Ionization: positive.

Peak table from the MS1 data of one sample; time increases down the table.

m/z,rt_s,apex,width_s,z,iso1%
464.230,785,2.0e1,3,-,-
492.297,785,1.3e1,5,-,-
605.227,785,1.1e1,3,-,-
243.889,786,3.1e1,4,-,-
563.221,786,2.2e1,3,-,-
112.964,786,1.2e1,3,-,-
510.302,787,2.8e1,4,-,-
112.518,787,2.8e1,8,-,-
101.075,787,1.3e1,2,-,-
313.920,787,1.2e1,3,-,-
353.275,788,2.4e1,5,-,-
465.235,788,4.2e1,4,-,-
549.422,788,4.1e1,3,-,-
466.726,788,1.1e1,5,-,-
570.472,789,3.0e1,2,-,-
895.527,789,2.1e1,5,-,-
156.979,789,1.1e1,5,-,-
531.404,789,5.5e1,5,1,44
101.511,789,1.3e1,6,-,-
186.972,790,3.1e1,3,-,-
165.984,790,1.7e1,6,-,-
117.965,791,1.1e1,4,-,-
140.995,791,3.0e1,4,-,-
526.437,791,2.3e1,6,-,-
417.244,792,5.1e1,4,-,-
140.953,792,1.5e1,7,-,-
137.970,793,1.3e1,7,-,-
223.993,793,2.8e1,8,-,-
100.013,793,2.3e1,13,-,-
112.964,793,1.4e1,4,-,-
128.955,793,1.3e1,9,-,-
241.890,794,2.7e1,6,-,-
142.992,794,1.8e1,6,-,-
101.507,794,1.4e1,12,-,-
110.019,795,2.9e1,17,-,-
154.967,795,2.2e1,7,-,-
435.255,796,6.0e1,7,-,-
143.964,797,5.6e1,46,-,-
457.243,797,2.6e1,4,-,-
115.970,797,2.8e1,9,-,-
111.522,798,5.7e1,87,-,-
488.180,799,1.8e1,6,-,-
137.969,799,1.5e1,3,-,-
113.018,799,3.5e1,33,-,-
145.960,799,2.3e1,14,-,-
491.179,800,5.0e1,8,-,-
263.238,800,3.1e1,7,-,-
493.173,800,2.7e1,3,-,-
184.992,801,5.3e1,7,-,-
141.000,801,3.7e1,11,-,-
338.286,802,5.9e1,8,-,-
418.254,802,2.5e1,7,-,-
125.970,802,1.4e1,5,-,-
436.260,802,1.4e1,6,-,-
165.988,803,2.2e1,7,-,-
100.015,803,2.1e1,9,-,-
245.888,803,1.2e1,5,-,-
201.021,803,1.2e1,3,-,-
263.242,803,3.6e1,7,-,-
154.969,803,2.1e1,4,-,-
491.185,804,4.0e1,4,-,-
101.510,804,1.2e1,9,-,-
243.893,804,3.0e1,5,-,-
223.995,804,3.0e1,3,-,-
117.963,804,1.4e1,2,-,-
223.989,805,2.1e1,12,-,-
487.361,805,2.0e1,6,-,-
111.118,805,3.9e1,4,-,-
112.520,805,3.4e1,14,-,-
143.000,806,1.3e1,5,-,-
199.175,806,4.6e1,8,-,-
186.984,806,3.0e1,6,-,-
113.969,807,2.7e1,4,-,-
101.072,807,2.0e1,5,-,-
101.010,807,1.2e1,12,-,-
112.123,807,1.1e1,4,-,-
417.244,807,5.3e1,5,-,-
111.120,807,5.1e1,7,-,-
182.967,807,3.6e1,3,-,-
140.959,807,1.9e1,4,-,-
685.130,807,1.8e1,11,-,-
100.012,807,1.7e1,6,-,-
158.968,807,1.7e1,3,-,-
154.975,807,1.7e1,3,-,-
143.965,808,5.5e1,4,-,-
482.400,808,2.1e1,6,-,-
336.330,808,1.5e1,6,-,-
140.999,808,2.9e1,6,-,-
115.970,808,2.3e1,4,-,-
578.206,809,5.3e1,3,-,-
511.733,809,2.4e1,4,-,-
1024.460,809,1.7e1,4,-,-
137.964,810,1.1e1,4,-,-
269.105,811,2.8e1,5,-,-
245.877,811,1.7e1,6,-,-
292.110,811,1.6e1,5,-,-
443.350,812,2.4e1,5,-,-
142.992,812,1.3e1,10,-,-
117.962,812,1.1e1,5,-,-
917.540,813,4.2e1,16,-,-
